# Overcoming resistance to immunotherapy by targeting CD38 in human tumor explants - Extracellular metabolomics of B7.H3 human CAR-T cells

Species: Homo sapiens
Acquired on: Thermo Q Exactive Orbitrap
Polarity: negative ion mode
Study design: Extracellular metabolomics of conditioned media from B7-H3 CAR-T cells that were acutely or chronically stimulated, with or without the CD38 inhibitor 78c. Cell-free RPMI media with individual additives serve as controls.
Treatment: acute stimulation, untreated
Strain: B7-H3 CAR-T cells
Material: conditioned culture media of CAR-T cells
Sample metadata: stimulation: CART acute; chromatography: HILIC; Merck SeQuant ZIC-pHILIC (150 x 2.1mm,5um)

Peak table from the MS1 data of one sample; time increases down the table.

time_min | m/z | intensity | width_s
2.06 | 305.096 | 2.2e6 | 10
2.06 | 192.121 | 1.6e6 | 8
2.06 | 144.111 | 1.2e6 | 11
2.08 | 199.007 | 2.8e6 | 7
2.08 | 277.017 | 2.6e6 | 6
2.08 | 433.047 | 9.5e5 | 15
2.08 | 305.150 | 7.5e5 | 5
2.10 | 197.081 | 2.5e6 | 8
2.10 | 228.126 | 1.4e6 | 13
2.10 | 242.176 | 1.4e6 | 6
2.10 | 287.085 | 1.4e6 | 5
2.10 | 233.092 | 1.2e6 | 6
2.10 | 190.033 | 1.1e6 | 10
2.10 | 172.007 | 1.0e6 | 5
2.10 | 365.215 | 8.8e5 | 7
2.10 | 263.627 | 8.3e5 | 8
2.10 | 80.965 | 8.1e5 | 16
2.10 | 170.073 | 7.1e5 | 6
2.10 | 615.232 | 6.1e5 | 5
2.10 | 261.106 | 5.2e5 | 8
2.10 | 187.134 | 5.2e5 | 6
2.10 | 140.071 | 4.8e5 | 8
2.10 | 782.408 | 4.3e5 | 6
2.10 | 663.193 | 4.1e5 | 5
2.12 | 185.097 | 2.6e6 | 7
2.12 | 347.243 | 1.7e6 | 8
2.12 | 521.104 | 1.5e6 | 6
2.12 | 323.107 | 1.4e6 | 14
2.12 | 495.126 | 8.8e5 | 7
2.12 | 141.092 | 8.2e5 | 10
2.12 | 395.066 | 7.5e5 | 8
2.12 | 329.094 | 7.5e5 | 7
2.12 | 373.084 | 5.5e5 | 8
2.12 | 209.009 | 3.1e5 | 5
2.14 | 319.227 | 7.2e5 | 9
2.14 | 142.100 | 6.9e5 | 6
2.14 | 168.103 | 5.4e5 | 9
2.14 | 209.129 | 3.9e5 | 5
2.14 | 512.268 | 3.9e5 | 8
2.15 | 514.283 | 2.9e6 | 8
2.15 | 107.050 | 2.6e6 | 10
2.15 | 145.052 | 2.3e6 | 5
2.15 | 132.056 | 1.7e6 | 8
2.15 | 163.062 | 1.5e6 | 5
2.15 | 109.040 | 1.5e6 | 5
2.15 | 232.924 | 1.5e6 | 6
2.15 | 148.051 | 1.3e6 | 3
2.15 | 171.102 | 1.3e6 | 10
2.15 | 122.036 | 1.2e6 | 3
2.15 | 131.036 | 1.2e6 | 7
2.15 | 121.052 | 1.1e6 | 7
2.15 | 134.036 | 1.1e6 | 5
2.15 | 133.052 | 9.5e5 | 6
2.15 | 171.067 | 9.5e5 | 3
2.15 | 159.102 | 8.8e5 | 10
2.15 | 188.006 | 8.1e5 | 7
2.15 | 242.012 | 7.7e5 | 8
2.15 | 118.041 | 7.1e5 | 5
2.15 | 177.078 | 6.6e5 | 7
2.15 | 147.067 | 6.5e5 | 9
2.15 | 120.056 | 5.6e5 | 6
2.15 | 91.030 | 5.3e5 | 5
2.15 | 83.025 | 4.8e5 | 8
2.15 | 95.025 | 4.6e5 | 3
2.15 | 125.035 | 4.3e5 | 7
2.15 | 317.211 | 4.3e5 | 8
2.15 | 285.206 | 4.2e5 | 6
2.15 | 162.067 | 4.0e5 | 5
2.15 | 113.035 | 3.9e5 | 5
2.15 | 93.009 | 3.8e5 | 10
2.15 | 180.030 | 3.7e5 | 7
2.15 | 291.134 | 3.1e5 | 6
2.15 | 99.020 | 2.9e5 | 22
2.15 | 201.113 | 2.9e5 | 5
2.17 | 349.086 | 1.6e6 | 13
2.17 | 506.159 | 1.3e6 | 7
2.17 | 301.121 | 1.3e6 | 7
2.17 | 319.075 | 9.4e5 | 8
2.17 | 195.113 | 7.8e5 | 7
2.17 | 221.154 | 5.0e5 | 7
2.17 | 155.086 | 4.8e5 | 6
2.17 | 190.050 | 4.8e5 | 7
2.17 | 285.125 | 4.5e5 | 5
2.17 | 111.045 | 4.0e5 | 5
2.17 | 264.984 | 3.8e5 | 6
2.17 | 196.097 | 3.7e5 | 7
2.17 | 229.098 | 3.7e5 | 5
2.19 | 372.156 | 3.1e6 | 7
2.19 | 248.092 | 2.4e6 | 5
2.19 | 538.131 | 2.4e6 | 5
2.19 | 464.301 | 2.4e6 | 6
2.19 | 237.124 | 2.3e6 | 10
2.19 | 178.087 | 1.9e6 | 6
2.19 | 245.129 | 1.9e6 | 6
2.19 | 297.134 | 1.4e6 | 7
2.19 | 372.100 | 1.2e6 | 5
2.19 | 684.219 | 1.1e6 | 5
2.19 | 487.121 | 1.0e6 | 5
2.19 | 215.092 | 9.7e5 | 9
2.19 | 255.630 | 8.2e5 | 5
2.19 | 231.589 | 6.8e5 | 5
2.19 | 147.056 | 6.7e5 | 8
2.19 | 386.208 | 6.3e5 | 6
2.19 | 391.124 | 5.6e5 | 7
2.19 | 236.038 | 5.4e5 | 5
2.19 | 157.087 | 5.3e5 | 10
2.19 | 127.076 | 5.3e5 | 7
2.19 | 203.557 | 5.2e5 | 6
2.19 | 273.170 | 4.9e5 | 8
2.19 | 154.087 | 4.4e5 | 11
2.19 | 461.141 | 4.3e5 | 5
2.19 | 548.146 | 4.3e5 | 5
2.19 | 178.051 | 4.2e5 | 8
2.19 | 462.286 | 4.0e5 | 5
2.19 | 381.210 | 4.0e5 | 12
2.19 | 145.087 | 3.8e5 | 6
2.19 | 170.118 | 3.8e5 | 8
2.19 | 190.145 | 3.7e5 | 6
2.19 | 480.144 | 3.7e5 | 5
2.19 | 415.067 | 3.2e5 | 5
2.19 | 276.098 | 3.2e5 | 7
2.19 | 511.101 | 3.1e5 | 5
2.19 | 279.080 | 3.1e5 | 5
2.21 | 174.056 | 1.2e6 | 7
2.21 | 152.108 | 1.1e6 | 5
2.21 | 236.092 | 9.7e5 | 14
2.21 | 464.186 | 8.3e5 | 6
2.21 | 149.061 | 6.6e5 | 21
2.21 | 185.027 | 6.0e5 | 13
2.21 | 213.124 | 4.9e5 | 13
2.21 | 477.117 | 4.6e5 | 10
2.21 | 184.098 | 3.9e5 | 31
2.21 | 230.639 | 3.4e5 | 6
2.21 | 571.150 | 3.3e5 | 10
2.21 | 185.082 | 3.0e5 | 9
2.21 | 247.108 | 3.0e5 | 6
2.23 | 588.177 | 6.1e5 | 14
2.23 | 151.984 | 3.7e5 | 8
2.25 | 135.050 | 5.1e5 | 7
2.25 | 153.029 | 3.3e5 | 10
2.27 | 407.076 | 4.1e5 | 8
2.27 | 154.022 | 3.8e5 | 10
2.27 | 153.016 | 3.6e5 | 9
2.29 | 202.108 | 1.8e6 | 29
2.29 | 391.081 | 1.2e6 | 9
2.29 | 207.012 | 7.5e5 | 13
2.31 | 172.958 | 3.1e6 | 5
2.31 | 232.924 | 2.3e6 | 5
2.31 | 107.061 | 2.2e6 | 12
2.31 | 226.018 | 1.9e6 | 8
2.31 | 154.947 | 1.2e6 | 5
2.31 | 259.033 | 8.9e5 | 23
2.31 | 370.868 | 8.8e5 | 9
2.31 | 166.070 | 7.5e5 | 24
2.31 | 138.056 | 6.9e5 | 16
2.31 | 229.023 | 5.9e5 | 22
2.31 | 253.046 | 5.0e5 | 22
2.31 | 233.924 | 3.7e5 | 7
2.33 | 336.977 | 5.9e5 | 23
2.33 | 105.046 | 3.2e5 | 30
2.35 | 144.045 | 9.7e5 | 10
2.37 | 491.105 | 3.2e5 | 17
2.38 | 475.110 | 3.1e6 | 21
2.38 | 131.060 | 3.2e5 | 21
2.40 | 149.035 | 2.8e6 | 24
2.40 | 135.062 | 6.9e5 | 22
2.40 | 152.035 | 5.6e5 | 18
2.40 | 145.014 | 5.3e5 | 15
2.40 | 133.041 | 4.3e5 | 31
2.40 | 139.051 | 4.2e5 | 17
2.40 | 137.108 | 3.9e5 | 15
2.40 | 129.061 | 3.5e5 | 21
2.42 | 125.024 | 2.5e6 | 5
2.42 | 118.904 | 8.8e5 | 5
2.42 | 136.053 | 6.0e5 | 10
2.44 | 112.985 | 2.0e6 | 9
2.44 | 191.082 | 3.3e5 | 17
2.46 | 176.071 | 1.5e6 | 27
2.46 | 167.119 | 1.4e6 | 15
2.46 | 174.056 | 1.3e6 | 12
2.46 | 135.051 | 6.7e5 | 22
2.46 | 167.046 | 5.7e5 | 27
2.46 | 122.025 | 4.0e5 | 29
2.46 | 115.003 | 3.6e5 | 21
2.48 | 116.907 | 1.7e6 | 6
2.48 | 199.007 | 1.5e6 | 14
2.48 | 162.894 | 6.9e5 | 12
2.48 | 150.043 | 3.8e5 | 24
2.50 | 160.897 | 6.8e5 | 12
2.50 | 120.901 | 5.7e5 | 12
2.52 | 118.904 | 1.9e6 | 8
2.52 | 149.001 | 1.5e6 | 10
2.52 | 113.024 | 4.3e5 | 14
2.54 | 184.025 | 3.0e5 | 23
2.56 | 228.033 | 5.6e5 | 21
2.60 | 171.012 | 1.9e6 | 14
2.60 | 92.021 | 3.6e5 | 12
2.64 | 241.073 | 6.3e5 | 19
2.64 | 74.991 | 3.6e5 | 10
2.65 | 165.055 | 5.9e5 | 20
2.65 | 239.019 | 5.9e5 | 13
2.65 | 200.092 | 5.3e5 | 34
2.65 | 182.082 | 3.8e5 | 31
2.71 | 393.041 | 3.2e5 | 19
2.73 | 194.905 | 1.1e6 | 55
2.73 | 139.007 | 9.3e5 | 8
2.73 | 74.025 | 7.4e5 | 29
2.73 | 83.014 | 4.4e5 | 10
2.73 | 122.967 | 3.5e5 | 166
2.75 | 131.071 | 8.3e5 | 24
2.75 | 214.048 | 4.9e5 | 24
2.75 | 172.098 | 3.0e5 | 31
2.77 | 129.019 | 1.6e6 | 21
2.77 | 154.998 | 8.3e5 | 12
2.77 | 321.091 | 4.4e5 | 21
2.79 | 198.954 | 5.0e5 | 155
2.79 | 209.093 | 3.5e5 | 19
2.81 | 155.035 | 2.7e6 | 12
2.81 | 217.035 | 5.1e5 | 14
2.85 | 144.030 | 8.9e5 | 16
2.85 | 194.049 | 3.3e5 | 17
2.85 | 454.089 | 3.2e5 | 19
2.87 | 172.957 | 3.0e6 | 5
2.87 | 107.036 | 2.7e6 | 5
2.87 | 139.007 | 2.6e6 | 12
2.87 | 158.082 | 2.4e6 | 25
2.87 | 226.017 | 1.9e6 | 12
2.87 | 232.924 | 1.8e6 | 5
2.87 | 132.056 | 1.4e6 | 5
2.87 | 242.012 | 1.3e6 | 14
2.87 | 154.051 | 1.2e6 | 21
2.87 | 121.052 | 1.2e6 | 5
2.87 | 145.052 | 1.2e6 | 5
2.87 | 453.098 | 8.5e5 | 22
2.87 | 131.036 | 7.8e5 | 10
2.87 | 163.062 | 7.8e5 | 5
2.87 | 122.036 | 6.4e5 | 8
2.87 | 84.009 | 6.1e5 | 22
2.87 | 171.067 | 6.0e5 | 5
2.87 | 133.052 | 5.4e5 | 5
2.87 | 220.064 | 5.1e5 | 23
2.87 | 223.072 | 5.0e5 | 29
2.87 | 118.041 | 4.7e5 | 5
2.87 | 159.067 | 4.5e5 | 6
2.87 | 120.056 | 4.4e5 | 5
2.87 | 194.939 | 4.2e5 | 5
2.87 | 175.062 | 4.2e5 | 9
2.87 | 162.067 | 3.9e5 | 5
2.87 | 189.078 | 3.7e5 | 5
2.87 | 212.056 | 3.6e5 | 25
2.87 | 147.067 | 3.3e5 | 23
2.87 | 241.119 | 3.0e5 | 31
2.87 | 163.051 | 2.8e5 | 36
2.89 | 105.019 | 7.1e5 | 12
2.91 | 128.035 | 2.9e6 | 12
2.91 | 136.040 | 4.6e5 | 22
2.93 | 109.029 | 7.0e5 | 10
2.94 | 153.067 | 1.2e6 | 28
2.94 | 232.924 | 1.0e6 | 5
2.94 | 181.061 | 8.5e5 | 28
2.94 | 209.045 | 8.2e5 | 21
2.94 | 87.009 | 7.1e5 | 12
2.94 | 83.991 | 3.4e5 | 17
2.94 | 247.045 | 2.9e5 | 17
2.96 | 100.040 | 3.1e6 | 9
2.96 | 178.042 | 3.7e5 | 10
2.98 | 123.056 | 2.6e6 | 21
2.98 | 116.035 | 7.6e5 | 12
2.98 | 225.051 | 7.2e5 | 17
2.98 | 128.017 | 5.2e5 | 20
2.98 | 137.035 | 5.0e5 | 25
2.98 | 228.931 | 3.5e5 | 123
3.00 | 125.035 | 1.9e6 | 15
3.00 | 241.082 | 9.0e5 | 14
3.00 | 144.045 | 7.4e5 | 15
3.00 | 200.032 | 6.6e5 | 17
3.00 | 156.066 | 4.6e5 | 23
3.00 | 91.055 | 3.0e5 | 15
3.02 | 209.056 | 8.1e5 | 39
3.02 | 188.092 | 6.1e5 | 22
3.02 | 249.087 | 3.0e5 | 27
3.04 | 132.056 | 8.5e5 | 7
3.04 | 148.051 | 6.6e5 | 7
3.04 | 157.052 | 6.1e5 | 7
3.04 | 211.057 | 4.4e5 | 34
3.04 | 159.067 | 4.4e5 | 8
3.04 | 172.025 | 4.2e5 | 14
3.04 | 258.007 | 3.5e5 | 14
3.04 | 81.046 | 3.1e5 | 22
3.04 | 186.078 | 2.9e5 | 7
3.06 | 357.061 | 5.0e5 | 16
3.06 | 209.009 | 3.3e5 | 13
3.06 | 218.049 | 3.1e5 | 16
3.08 | 232.924 | 2.1e6 | 5
3.08 | 423.123 | 1.6e6 | 25
3.08 | 154.947 | 1.0e6 | 5
3.08 | 188.035 | 9.0e5 | 16
3.08 | 310.901 | 7.0e5 | 8
3.08 | 136.051 | 4.5e5 | 15
3.08 | 175.062 | 4.1e5 | 6
3.08 | 186.040 | 4.0e5 | 17
3.08 | 178.059 | 3.9e5 | 18
3.08 | 345.145 | 3.5e5 | 23
3.08 | 178.057 | 3.1e5 | 15
3.08 | 293.106 | 3.1e5 | 16
3.08 | 257.077 | 3.1e5 | 12
3.10 | 328.151 | 1.3e6 | 31
3.10 | 165.078 | 6.3e5 | 12
3.10 | 139.051 | 4.5e5 | 15
3.10 | 195.041 | 3.9e5 | 16
3.10 | 142.051 | 3.9e5 | 17
3.10 | 205.035 | 3.9e5 | 23
3.10 | 245.092 | 3.7e5 | 18
3.12 | 178.027 | 4.0e5 | 9
3.12 | 526.185 | 3.9e5 | 34
3.14 | 95.061 | 6.3e5 | 12
3.14 | 353.078 | 6.3e5 | 17
3.16 | 353.066 | 1.4e6 | 16
3.16 | 356.057 | 5.9e5 | 17
3.16 | 777.182 | 5.3e5 | 10
3.16 | 803.175 | 3.7e5 | 10
3.18 | 353.084 | 5.0e5 | 15
3.18 | 707.107 | 3.1e5 | 10
3.19 | 729.088 | 2.6e6 | 13
3.19 | 123.902 | 5.4e5 | 36
3.19 | 110.024 | 5.3e5 | 18
3.19 | 161.045 | 4.8e5 | 18
3.19 | 189.040 | 3.2e5 | 16
3.19 | 648.999 | 3.1e5 | 15
3.21 | 154.014 | 1.5e6 | 12
3.21 | 176.038 | 1.2e6 | 18
3.21 | 682.210 | 7.7e5 | 13
3.21 | 415.023 | 7.2e5 | 15
3.21 | 198.040 | 6.4e5 | 21
3.21 | 88.264 | 5.8e5 | 13
3.21 | 369.043 | 3.7e5 | 23
3.21 | 354.029 | 3.7e5 | 16
3.21 | 177.018 | 3.6e5 | 14
3.21 | 165.019 | 3.4e5 | 76
3.23 | 210.088 | 1.1e6 | 24
3.23 | 391.004 | 6.3e5 | 15
3.23 | 706.163 | 5.1e5 | 15
3.23 | 285.025 | 3.1e5 | 12
3.23 | 79.957 | 3.1e5 | 15
3.23 | 352.041 | 2.9e5 | 12
3.25 | 189.067 | 1.3e6 | 30
3.29 | 83.014 | 2.0e6 | 9
3.29 | 705.160 | 1.3e6 | 16
3.29 | 226.017 | 3.3e5 | 10
3.37 | 242.012 | 5.8e5 | 13
3.39 | 166.998 | 2.1e6 | 14
3.39 | 223.024 | 6.5e5 | 21
3.39 | 379.143 | 5.9e5 | 36
3.41 | 257.030 | 9.0e5 | 15
3.41 | 257.114 | 7.4e5 | 28
3.41 | 203.002 | 3.4e5 | 12
3.43 | 258.920 | 5.1e5 | 109
3.43 | 264.087 | 4.7e5 | 22
3.43 | 161.009 | 3.9e5 | 10
3.45 | 135.030 | 8.4e5 | 13
3.45 | 117.019 | 6.2e5 | 15
3.46 | 232.924 | 1.1e6 | 5
3.46 | 144.066 | 5.6e5 | 26
3.48 | 217.035 | 1.8e6 | 15
3.48 | 124.991 | 6.0e5 | 12
3.48 | 268.094 | 4.3e5 | 30
3.50 | 133.041 | 6.2e5 | 24
3.50 | 139.076 | 3.0e5 | 14
3.52 | 232.064 | 4.5e5 | 24
3.52 | 168.030 | 4.2e5 | 19
3.54 | 188.002 | 7.0e5 | 17
3.60 | 203.019 | 5.9e5 | 19
3.60 | 107.061 | 5.0e5 | 19
3.60 | 193.061 | 4.5e5 | 28
3.60 | 95.061 | 3.7e5 | 17
3.62 | 87.045 | 2.0e6 | 21
3.62 | 255.088 | 1.6e6 | 22
3.62 | 227.067 | 1.2e6 | 15
3.64 | 281.089 | 5.4e5 | 16
3.64 | 126.019 | 3.7e5 | 26
3.64 | 299.040 | 3.1e5 | 24
3.66 | 228.051 | 1.1e6 | 31
3.72 | 232.924 | 2.6e6 | 5
3.72 | 178.047 | 2.5e6 | 28
3.72 | 145.014 | 1.8e6 | 30
3.72 | 154.947 | 1.6e6 | 5
3.72 | 151.051 | 1.6e6 | 57
3.72 | 211.072 | 1.5e6 | 17
3.72 | 194.045 | 1.5e6 | 13
3.72 | 132.056 | 1.3e6 | 5
3.72 | 145.052 | 1.2e6 | 5
3.72 | 138.056 | 1.2e6 | 22
3.72 | 163.062 | 8.6e5 | 5
3.72 | 121.052 | 8.6e5 | 6
3.72 | 122.036 | 8.4e5 | 5
3.72 | 171.067 | 7.8e5 | 5
3.72 | 148.051 | 7.3e5 | 5
3.72 | 133.052 | 7.0e5 | 5
3.72 | 111.056 | 6.8e5 | 15
3.72 | 310.902 | 6.7e5 | 7
